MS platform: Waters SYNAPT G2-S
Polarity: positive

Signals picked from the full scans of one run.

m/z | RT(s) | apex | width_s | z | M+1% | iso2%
832.250 | 1077 | 2.3e2 | 14 | - | - | -
611.178 | 1077 | 2.0e2 | 6 | - | - | -
732.137 | 1077 | 2.0e2 | 32 | - | - | -
300.025 | 1077 | 2.0e2 | 8 | - | - | -
551.632 | 1077 | 1.6e2 | 27 | - | - | -
288.040 | 1078 | 2.7e2 | 24 | - | - | -
327.008 | 1078 | 2.4e2 | 22 | - | - | -
280.947 | 1078 | 2.2e2 | 11 | - | - | -
482.998 | 1078 | 2.0e2 | 10 | - | - | -
269.033 | 1078 | 1.8e2 | 27 | - | - | -
578.952 | 1078 | 1.8e2 | 30 | - | - | -
638.964 | 1078 | 1.5e2 | 16 | - | - | -
520.950 | 1078 | 1.4e2 | 10 | - | - | -
346.072 | 1078 | 1.2e2 | 4 | - | - | -
376.216 | 1078 | 1.2e2 | 19 | - | - | -
283.001 | 1079 | 3.3e2 | 7 | - | - | -
467.022 | 1079 | 2.9e2 | 12 | - | - | -
217.105 | 1079 | 2.0e2 | 7 | - | - | -
556.959 | 1079 | 1.8e2 | 9 | - | - | -
181.171 | 1079 | 1.6e2 | 7 | - | - | -
466.992 | 1080 | 4.5e2 | 7 | - | - | -
345.074 | 1080 | 1.8e2 | 16 | - | - | -
428.052 | 1080 | 1.7e2 | 21 | - | - | -
346.345 | 1080 | 1.2e2 | 12 | - | - | -
370.019 | 1082 | 4.2e2 | 23 | - | - | -
100.024 | 1082 | 3.2e2 | 26 | - | - | -
481.978 | 1082 | 2.6e2 | 15 | - | - | -
400.969 | 1082 | 1.6e2 | 8 | - | - | -
706.126 | 1082 | 1.5e2 | 11 | - | - | -
711.208 | 1083 | 3.0e2 | 8 | - | - | -
260.994 | 1083 | 2.3e2 | 8 | - | - | -
306.301 | 1083 | 2.0e2 | 12 | - | - | -
800.243 | 1083 | 1.6e2 | 6 | - | - | -
390.016 | 1083 | 1.5e2 | 14 | - | - | -
323.992 | 1084 | 3.9e2 | 9 | - | - | -
229.004 | 1084 | 3.9e2 | 74 | - | - | -
226.024 | 1084 | 2.7e2 | 20 | - | - | -
760.227 | 1084 | 2.3e2 | 7 | - | - | -
160.045 | 1085 | 2.8e2 | 35 | - | - | -
170.129 | 1085 | 2.5e2 | 13 | - | - | -
